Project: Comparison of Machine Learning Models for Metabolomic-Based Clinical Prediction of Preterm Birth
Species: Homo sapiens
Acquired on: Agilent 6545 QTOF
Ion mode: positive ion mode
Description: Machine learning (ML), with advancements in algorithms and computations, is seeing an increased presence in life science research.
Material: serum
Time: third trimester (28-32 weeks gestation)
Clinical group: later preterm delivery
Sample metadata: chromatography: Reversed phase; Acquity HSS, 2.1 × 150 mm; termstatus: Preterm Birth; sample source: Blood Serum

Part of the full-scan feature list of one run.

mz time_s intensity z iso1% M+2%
90.507 443 2.9e3 - - -
91.504 443 1.3e3 - - -
216.098 443 1.2e3 1 25 -
205.143 443 1.0e3 - - -
87.044 443 1.0e3 - - -
243.054 443 9.8e2 - - -
342.262 443 8.5e2 - - -
158.153 443 8.3e2 - - -
69.994 443 1.8e3 - - -
391.251 443 8.2e2 - - -
221.162 444 1.0e3 - - -
230.247 444 1.4e3 - - -
402.169 444 7.3e2 - - -
233.112 444 2.5e3 1 13 -
129.057 444 1.3e3 - - -
239.103 444 1.0e3 - - -
441.208 444 7.1e2 - - -
172.028 445 3.9e3 - - -
263.123 445 3.7e3 - - -
315.163 445 1.4e3 2 31 -
112.990 445 9.2e2 - - -
57.069 445 3.4e3 - - -
171.138 445 9.5e2 - - -
367.171 445 4.0e3 1 20 -
248.617 445 8.6e2 - - -
183.069 446 2.8e3 - - -
369.188 446 1.7e3 2 26 -
357.192 446 1.6e3 2 37 -
318.166 446 9.8e2 - - -
393.079 446 7.4e2 - - -
349.204 446 5.9e3 2 32 -
481.273 446 4.6e3 1 18 -
356.194 446 2.2e3 2 31 -
475.256 446 2.1e3 1 24 -
512.202 446 2.1e3 1 27 -
257.106 446 2.0e3 - - -
373.663 446 1.3e3 1 27 -
191.996 446 1.2e3 - - -
237.109 446 1.0e3 - - -
374.166 446 1.0e3 2 35 -
226.951 446 1.0e3 - - -
376.183 446 8.8e2 2 41 -
230.143 446 4.5e3 2 30 -
240.129 446 4.2e3 2 24 -
248.117 446 3.1e3 - - -
388.087 446 2.7e3 - - -
355.195 446 2.4e3 2 40 -
365.124 446 2.3e3 1 19 45
243.941 446 1.6e3 - - -
366.181 446 1.5e3 2 44 -
482.739 446 1.5e3 2 63 -
405.077 446 1.5e3 - - -
140.068 446 1.5e3 - - -
456.283 446 1.2e3 2 55 -
321.083 446 1.1e3 - - -
145.122 446 1.0e3 - - -
453.207 446 9.0e2 - - -
606.238 446 9.0e2 - - -
525.254 446 8.2e2 - - -
589.248 446 7.8e2 - - -
231.143 446 7.7e2 - - -
371.098 447 4.3e3 1 13 -
188.000 447 3.9e3 1 9 70
107.966 447 3.2e3 - - -
488.225 447 1.4e3 - - -
223.049 447 1.4e3 - - -
259.136 447 1.1e3 - - -
574.173 447 8.0e2 - - -
309.128 447 4.1e3 1 15 -
325.092 447 1.9e3 - - -
319.082 447 1.6e3 - - -
350.217 447 1.4e3 2 36 -
511.233 447 1.1e3 - - -
401.219 447 1.0e3 - - -
276.156 447 3.4e3 - - -
109.101 447 2.0e3 - - -
364.116 447 1.1e3 - - -
343.206 448 1.1e3 - - -
229.080 448 8.3e2 - - -
349.156 448 2.6e3 - - -
290.268 448 1.8e3 1 20 -
223.130 448 1.3e3 - - -
387.233 448 9.7e2 1 32 -
245.114 448 5.8e3 - - -
185.154 448 1.1e3 - - -
151.566 448 7.3e2 - - -
392.728 449 3.4e3 2 59 -
355.171 449 7.6e2 - - -
292.189 449 2.4e3 1 21 -
170.083 449 2.0e3 2 22 -
155.106 449 1.4e3 - - -
175.080 449 1.3e3 - - -
319.150 449 1.2e3 - - -
283.653 449 1.2e3 - - -
369.222 449 1.1e3 - - -
400.169 449 1.1e3 - - -
417.159 449 9.1e2 - - -
310.200 449 2.8e3 1 22 -
313.197 449 2.4e3 1 20 -
211.168 449 1.5e3 - - -
313.096 449 1.2e3 - - -
409.182 449 1.2e3 - - -
289.139 449 9.5e2 - - -
150.072 450 3.9e3 - - -
279.156 450 2.0e3 1 17 -
318.075 450 1.8e3 - - -
235.130 450 1.7e3 - - -
359.201 450 1.4e3 1 27 53
315.177 450 1.3e3 1 21 -
365.155 450 7.8e2 - - -
431.259 450 7.7e2 - - -
345.086 450 7.5e2 - - -
233.151 450 1.1e3 - - -
259.132 450 1.0e3 - - -
353.155 450 7.3e2 - - -
293.135 450 1.6e3 1 18 -
265.176 450 1.3e3 - - -
156.050 450 7.9e2 - - -
288.289 450 7.7e2 - - -
251.124 451 5.7e3 1 12 -
263.161 451 5.1e3 1 14 -
243.158 451 2.6e3 1 15 -
293.171 451 1.7e3 - - -
261.169 451 1.4e3 - - -
261.145 451 1.4e3 - - -
163.112 451 1.2e3 - - -
221.114 451 1.2e3 - - -
229.142 451 9.8e2 - - -
311.146 452 1.1e3 1 26 -
403.229 452 1.1e3 1 31 -
295.187 452 1.1e3 - - -
211.130 452 2.9e3 - - -
484.292 452 2.7e3 1 17 -
550.331 453 1.4e3 1 26 -
506.806 453 1.3e3 2 36 -
528.819 453 1.1e3 2 36 -
233.106 453 2.0e3 1 17 -
272.257 453 9.0e2 - - -
462.279 453 3.0e3 2 45 -
321.164 453 1.7e3 2 27 -
484.793 453 1.5e3 - - -
374.226 453 1.4e3 - - -
396.741 453 9.7e2 2 36 -
102.091 453 9.1e2 - - -
451.287 453 8.4e2 - - -
367.210 454 4.3e3 1 19 -
440.265 454 2.9e3 2 43 -
506.304 454 2.2e3 1 22 -
206.151 454 1.8e3 - - -
402.247 454 1.6e3 - - -
232.601 454 1.4e3 - - -
769.490 454 1.1e3 1 43 -
459.800 454 7.8e2 - - -
503.827 454 7.1e2 - - -
418.253 454 2.9e3 2 35 -
212.088 454 1.9e3 2 27 -
681.437 454 1.6e3 1 33 -
410.289 454 1.1e3 - - -
447.255 454 8.3e2 1 43 -
594.357 454 7.3e2 2 69 -
528.318 454 1.9e3 - - -
451.228 454 1.3e3 - - -
275.161 454 1.1e3 - - -
550.832 454 8.8e2 - - -
437.787 454 7.3e2 - - -
429.273 454 7.1e2 - - -
725.463 455 1.2e3 - - -
259.093 455 2.7e3 1 13 -
396.239 455 2.3e3 - - -
637.411 455 1.3e3 1 32 -
572.343 455 1.2e3 2 49 -
309.144 455 1.0e3 - - -
149.023 455 7.1e2 - - -
302.213 455 1.8e3 1 19 -
593.385 456 8.0e2 1 38 -
199.132 456 1.0e3 - - -
239.124 457 3.3e3 1 12 -
405.250 457 1.9e3 1 24 -
423.196 457 1.3e3 1 23 -
148.562 457 1.1e3 - - -
136.059 457 1.0e3 - - -
91.054 457 9.4e2 - - -
183.137 457 7.2e2 - - -
289.176 458 1.3e3 - - -
185.153 458 7.7e2 - - -
304.283 458 7.4e2 - - -
367.171 458 1.4e3 1 22 -
281.135 458 1.1e3 - - -
288.289 459 1.4e3 1 26 -
409.218 459 2.7e3 1 24 -
335.182 459 3.0e3 1 18 -
421.181 459 3.0e3 1 20 -
132.003 459 2.4e3 - - -
89.507 459 2.2e3 - - -
172.169 459 1.4e3 - - -
244.263 460 1.4e3 - - -
68.993 460 1.9e3 - - -
249.109 460 1.6e3 - - -
286.143 460 1.4e3 1 20 -
349.161 460 8.7e2 - - -
